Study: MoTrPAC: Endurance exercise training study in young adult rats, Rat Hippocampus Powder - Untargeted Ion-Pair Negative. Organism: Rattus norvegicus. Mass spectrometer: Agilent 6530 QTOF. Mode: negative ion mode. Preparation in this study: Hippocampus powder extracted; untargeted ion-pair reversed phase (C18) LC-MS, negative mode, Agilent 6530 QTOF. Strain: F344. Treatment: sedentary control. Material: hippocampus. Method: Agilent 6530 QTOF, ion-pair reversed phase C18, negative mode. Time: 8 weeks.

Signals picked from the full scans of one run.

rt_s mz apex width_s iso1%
602 1015.553 1.2e4 14 51
602 191.020 6.1e3 7 -
604 980.016 7.8e4 5 23
604 781.443 1.4e4 7 36
604 784.419 1.4e4 7 37
604 955.971 6.6e3 6 23
605 982.991 5.8e4 6 22
606 1018.528 1.9e4 12 45
607 868.439 2.8e4 6 39
607 1059.580 2.1e4 13 55
607 865.465 1.8e4 7 41
608 1062.555 4.4e4 11 47
611 825.471 8.9e3 9 48
612 828.445 1.3e4 7 43
614 1103.606 2.4e4 13 56
614 912.466 1.7e4 8 53
614 909.491 1.4e4 7 43
616 1106.581 4.8e4 12 59
617 422.088 1.1e4 7 21
619 1150.607 6.7e4 7 56
619 872.471 8.8e3 6 49
619 146.966 5.4e3 16 -
620 1194.634 3.1e4 13 54
620 1147.632 3.1e4 10 54
620 956.493 1.0e4 6 46
620 869.495 6.0e3 7 41
621 953.517 5.3e3 7 60
623 615.140 7.2e3 5 29
624 629.156 2.6e5 6 27
624 607.174 2.1e5 5 26
624 303.084 2.0e5 5 12
624 955.228 7.8e4 5 40
624 651.138 4.9e4 6 27
624 977.210 4.9e4 6 40
624 285.073 3.3e4 5 14
624 999.192 1.6e4 6 37
624 673.119 1.3e4 6 25
624 325.065 1.1e4 6 17
624 971.194 7.4e3 5 43
624 645.123 6.9e3 6 39
624 1021.173 5.0e3 6 33
628 1191.658 2.1e4 17 58
628 1114.211 5.2e3 4 39
629 788.139 1.5e4 5 35
629 766.157 6.1e3 5 34
631 462.068 1.8e4 7 17
631 925.141 6.0e3 6 41
631 947.123 5.8e3 5 31
632 691.277 5.9e4 6 41
632 408.131 1.5e4 7 23
632 484.049 1.1e4 7 26
632 713.259 6.3e3 5 49
632 345.135 5.5e3 7 18
637 579.027 2.3e4 6 16
638 146.966 5.8e3 14 -
639 686.142 1.7e4 7 29
643 784.151 2.7e4 8 31
643 806.132 6.7e3 7 41
643 991.210 5.7e3 7 56
649 663.113 1.7e4 5 21
649 685.096 5.9e3 6 29
650 320.062 7.7e3 8 -
651 849.039 1.1e4 7 28
652 505.988 3.0e4 7 13
652 728.152 7.4e3 7 25
652 527.970 7.3e3 9 18
652 1012.982 5.5e3 6 30
653 1034.967 5.2e3 6 28
657 652.046 5.1e3 8 21
672 130.944 5.3e3 32 -
675 326.193 1.0e4 33 18
675 1124.085 5.0e3 9 43
676 1071.174 4.2e4 7 39
676 1093.157 2.0e4 8 43
676 1115.137 9.5e3 8 51
676 1137.120 5.8e3 7 45
681 766.105 2.2e5 7 26
681 810.069 1.7e4 7 27
682 788.087 5.6e4 7 29
682 895.046 1.6e4 7 35
682 873.064 1.5e4 7 26
683 1065.000 6.4e3 7 34
688 808.117 5.4e4 7 27
688 830.099 1.7e4 7 35
688 852.083 5.0e3 8 37
714 399.323 5.7e3 8 23
715 402.297 5.2e3 10 36
808 473.218 1.6e4 6 40
808 558.327 6.8e3 7 33
826 542.334 3.3e5 6 31
826 539.359 2.7e5 6 35
826 61.989 1.2e5 9 -
826 1019.702 1.5e4 5 63
826 515.314 7.3e3 6 32
826 621.361 5.9e3 6 34
826 838.543 4.9e3 8 46
827 146.966 1.0e4 45 -
834 59.015 7.0e3 15 -
842 326.193 9.8e3 34 -
847 470.261 1.2e4 19 -
847 124.984 1.0e4 28 -
851 365.229 4.7e4 5 18
851 302.233 7.5e3 5 -
854 979.994 2.0e4 9 27
854 146.963 6.0e3 6 -
855 982.969 1.3e4 9 25
855 654.403 7.5e3 6 41
857 470.250 1.4e4 9 31
857 326.186 1.0e4 9 -
861 808.217 8.4e3 5 -
861 328.143 6.8e3 5 -
862 265.148 1.2e6 5 14
862 531.304 8.9e5 5 29
862 716.518 7.0e5 5 45
862 732.512 4.9e5 5 42
862 660.455 4.4e5 5 37
862 529.352 2.6e5 5 28
862 553.285 2.0e5 5 26
862 350.125 6.8e4 5 16
862 347.151 3.2e4 5 18
862 841.421 3.1e4 5 38
862 676.449 2.2e4 5 -
862 730.531 2.0e4 5 42
862 725.480 1.8e4 5 47
862 435.103 1.6e4 5 -
862 702.500 1.6e4 5 35
862 429.154 1.6e4 5 19
862 723.239 1.5e4 5 -
862 926.399 1.3e4 5 40
862 1129.557 1.3e4 5 57
862 96.960 9.3e3 5 -
862 673.420 8.9e3 5 37
862 772.579 6.7e3 5 56
862 1011.375 6.7e3 5 47
862 511.157 5.9e3 5 35
862 1186.146 5.9e3 5 -
862 635.286 5.7e3 5 28
862 688.484 5.2e3 4 -
863 638.262 3.3e4 5 28
863 563.308 1.4e4 4 32
863 432.128 8.8e3 5 22
863 748.519 8.0e3 5 50
863 514.131 5.8e3 5 16
864 764.516 9.5e3 4 -
864 585.288 5.8e3 6 -
864 692.459 5.8e3 4 55
869 470.254 9.8e3 11 36
874 1197.700 2.3e4 9 58
874 1156.649 2.3e4 10 66
874 1153.674 1.6e4 9 62
874 1109.648 1.1e4 9 63
875 1112.625 1.8e4 9 52
875 1068.604 1.0e4 11 57
875 326.188 9.0e3 13 -
875 1065.628 6.8e3 11 70
875 1024.575 6.6e3 8 52
876 980.557 6.2e3 9 42
877 481.295 6.5e3 7 -
877 572.302 6.1e3 16 39
878 393.167 6.5e3 4 20
879 361.185 8.1e3 5 27
879 496.301 6.3e3 8 -
880 311.169 1.1e5 8 21
880 980.016 8.6e4 6 25
880 575.373 3.9e4 9 33
881 982.991 7.3e4 7 23
881 199.170 1.2e4 5 13
881 481.123 8.0e3 8 22
881 566.100 5.1e3 8 -
881 734.411 5.0e3 6 -
882 809.599 5.4e3 31 60
883 643.288 1.9e4 7 36
884 481.257 6.3e3 8 27
885 619.288 3.0e5 6 32
885 704.265 4.1e4 6 35
885 701.291 1.7e4 6 36
885 789.242 1.2e4 7 29
885 808.597 8.6e3 31 -
885 874.219 8.0e3 7 37
886 1138.657 9.3e3 6 48
887 568.266 9.3e4 6 33
887 1006.576 3.1e4 7 48
887 1003.601 2.4e4 7 53
887 1050.602 2.2e4 6 58
887 653.244 1.6e4 7 37
887 1047.627 1.5e4 7 63
887 1094.630 1.4e4 7 60
887 1091.653 1.0e4 6 54
887 675.225 7.2e3 6 43
887 760.202 5.3e3 6 32
888 915.549 4.3e4 6 46
888 871.523 4.1e4 7 51
888 393.259 3.8e4 6 22
888 962.550 3.5e4 6 51
888 918.525 3.2e4 7 49
888 959.575 3.1e4 6 57
888 555.272 2.9e4 7 40
888 874.499 2.6e4 7 -
888 830.473 1.7e4 7 -
888 124.984 1.0e4 41 -
888 544.277 8.0e3 11 29
888 1054.632 6.6e3 7 48
888 1008.618 6.5e3 5 24
889 61.989 1.4e5 13 -
889 827.497 3.9e4 7 43
889 783.471 2.9e4 7 45
889 919.576 2.5e4 6 46
889 739.445 1.7e4 7 48
889 963.600 1.7e4 5 47
889 966.581 1.6e4 7 46
889 695.419 9.8e3 7 35
889 1010.607 9.7e3 7 50
889 786.449 7.5e3 6 41
889 410.236 5.1e3 6 39
890 875.553 3.1e4 7 46
890 531.272 1.8e4 10 34
890 878.530 1.8e4 7 48
890 922.555 1.7e4 7 54
891 325.184 1.0e5 12 30
891 831.529 3.7e4 6 44
891 787.503 3.6e4 6 43
891 293.179 2.4e4 8 19
891 410.161 1.4e4 12 24
891 834.505 1.2e4 6 46
891 557.384 1.1e4 6 31
892 743.478 3.1e4 8 41
892 699.451 1.6e4 8 43
892 59.014 1.6e4 9 -
892 655.426 8.1e3 7 47
892 658.417 5.6e3 5 43
893 589.387 2.3e4 12 40
893 495.138 5.7e3 11 32
894 972.370 7.9e3 7 -
897 524.278 1.1e5 8 31
897 609.255 2.1e4 13 31
897 694.232 5.7e3 13 -
897 973.373 5.5e3 8 -
899 500.278 4.5e4 13 30
899 626.346 2.3e4 9 41
899 629.321 2.0e4 10 38
900 602.346 5.3e4 10 35
900 605.321 5.0e4 11 33
900 571.289 1.8e4 6 -
900 585.256 9.8e3 13 32
901 718.417 1.7e4 6 41
901 522.285 7.7e3 8 -
901 690.298 5.5e3 18 46
903 509.289 5.5e4 7 28
903 1184.700 9.1e3 8 67
903 594.267 7.9e3 7 42
903 572.302 5.9e3 8 37
903 578.346 5.6e3 6 39
904 339.200 3.7e4 6 22
904 603.404 8.6e3 6 35
904 1140.675 8.3e3 7 53
904 581.322 5.8e3 7 -
905 597.305 2.3e4 5 33
905 483.273 1.6e4 5 29
906 695.312 3.9e4 3 41
906 699.289 1.5e4 4 -
906 405.261 5.3e3 4 -
909 554.303 6.8e4 4 -
909 696.261 5.9e3 5 -
914 524.319 1.1e4 6 30
914 546.303 6.4e3 6 26
914 924.371 5.7e3 5 45
915 583.337 7.6e4 6 30
915 668.314 1.1e4 5 29
915 544.327 1.0e4 6 37
915 753.291 7.5e3 5 30
915 662.365 6.7e3 6 38
915 838.269 6.4e3 6 -
915 923.245 5.5e3 5 25
916 580.362 6.5e4 6 32
916 255.233 8.8e3 7 13
916 665.340 6.0e3 6 41
917 452.278 2.1e4 7 25
917 1004.337 5.7e3 7 42
919 554.347 2.9e5 8 29
919 557.321 2.7e5 8 28
919 146.966 2.8e4 21 -
919 642.299 2.7e4 9 34
919 636.350 2.6e4 8 31
919 437.291 1.7e4 6 -
919 722.534 1.6e4 5 49
919 1049.679 1.6e4 6 66
919 227.202 1.4e4 5 22
919 1075.685 6.2e3 12 -
919 721.327 5.5e3 8 32
919 605.480 5.1e3 5 42
920 1052.653 4.9e4 6 54
920 639.324 2.3e4 9 30
920 1137.631 1.7e4 7 62
920 727.276 1.1e4 9 34
920 1034.612 8.3e3 7 64
920 480.309 6.7e3 10 -
920 1031.637 6.7e3 7 61
921 812.254 1.5e4 10 35
921 946.559 1.1e4 7 -
921 990.586 1.1e4 6 49
921 897.230 9.2e3 10 29
921 987.610 8.7e3 7 53
921 1030.352 6.2e3 6 42
922 943.585 1.0e4 7 48
922 947.611 9.6e3 10 43
922 550.335 7.4e3 8 39
922 281.249 6.3e3 9 20
922 982.209 6.3e3 11 31
922 321.211 5.9e3 6 20
923 899.558 1.2e4 6 55
923 902.534 1.1e4 6 -
923 855.533 1.1e4 7 58
923 858.507 8.2e3 6 -
923 950.591 6.0e3 6 53
924 478.294 3.8e4 6 23
924 903.582 9.5e3 6 46
924 811.506 9.2e3 7 49
924 563.271 6.7e3 6 25
924 767.479 6.3e3 6 54
924 906.565 6.2e3 7 60
924 973.627 5.9e3 6 61
925 421.292 2.6e4 6 23
925 1078.665 1.5e4 13 57
925 859.562 1.1e4 6 48
925 59.015 9.2e3 20 -
925 1163.646 6.2e3 7 59
925 862.539 5.4e3 6 55
926 583.337 1.4e5 9 30
926 580.362 1.2e5 8 32
926 815.537 1.2e4 6 42
926 662.365 1.1e4 8 33
926 528.309 1.1e4 8 38
926 665.340 1.0e4 8 32
926 1104.684 9.6e3 6 66
926 753.291 7.6e3 10 34
927 668.314 1.7e4 9 28
927 838.269 1.0e4 9 38
927 771.510 8.4e3 6 48
927 923.246 6.2e3 11 39
928 848.581 1.4e4 5 55
928 822.567 7.1e3 5 51
928 727.484 5.4e3 7 44
929 327.233 6.0e4 5 24
929 412.211 1.6e4 5 30
929 409.236 1.5e4 5 33
929 677.455 5.6e3 4 50
931 599.320 3.3e4 6 33
931 640.347 5.2e3 9 42
933 436.284 1.5e4 7 -
933 653.455 6.2e3 5 -
934 824.582 2.1e4 6 47
934 447.308 1.4e4 7 25
934 798.566 1.2e4 6 50
935 303.234 5.1e5 6 24
935 629.455 1.2e5 5 43
935 388.211 7.8e4 7 21
935 607.473 7.0e4 6 45
935 473.283 5.3e4 7 36
935 385.236 3.9e4 8 26
935 714.433 1.4e4 6 47
935 955.677 1.2e4 6 68
935 470.214 1.2e4 8 30
935 467.240 1.2e4 7 30
935 711.459 1.2e4 6 52
935 737.488 8.6e3 8 37
935 473.189 8.1e3 7 22
936 524.300 1.2e4 8 36
939 601.418 1.4e4 5 32
939 788.521 7.4e3 6 58
940 462.299 1.3e5 7 29
940 547.277 3.2e4 7 25
940 632.255 1.7e4 8 29
940 717.232 1.4e4 8 33
940 544.301 1.1e4 7 30
940 802.210 8.9e3 9 34
940 925.605 7.4e3 6 50
940 887.187 6.5e3 9 31
941 972.165 6.5e3 10 33
944 567.343 5.3e3 9 -
947 543.342 5.8e3 9 38
948 585.353 1.9e4 9 32
951 1081.719 5.1e3 16 10
954 996.743 5.3e3 16 -
954 826.787 5.0e3 18 -
958 480.310 3.5e4 7 31
958 565.287 1.0e4 7 29
958 650.265 5.7e3 7 25
958 735.243 5.1e3 6 34
961 585.353 1.4e5 10 29
961 1010.240 9.4e3 13 33
961 1018.617 7.0e3 6 49
961 1193.693 5.2e3 6 61
962 582.378 9.1e4 10 32
962 670.330 2.3e4 11 34
962 840.285 1.7e4 13 38
962 925.262 1.3e4 13 34
962 755.307 1.2e4 11 33
962 1108.716 9.6e3 6 65
962 1095.217 7.7e3 13 31
962 974.591 6.2e3 8 48
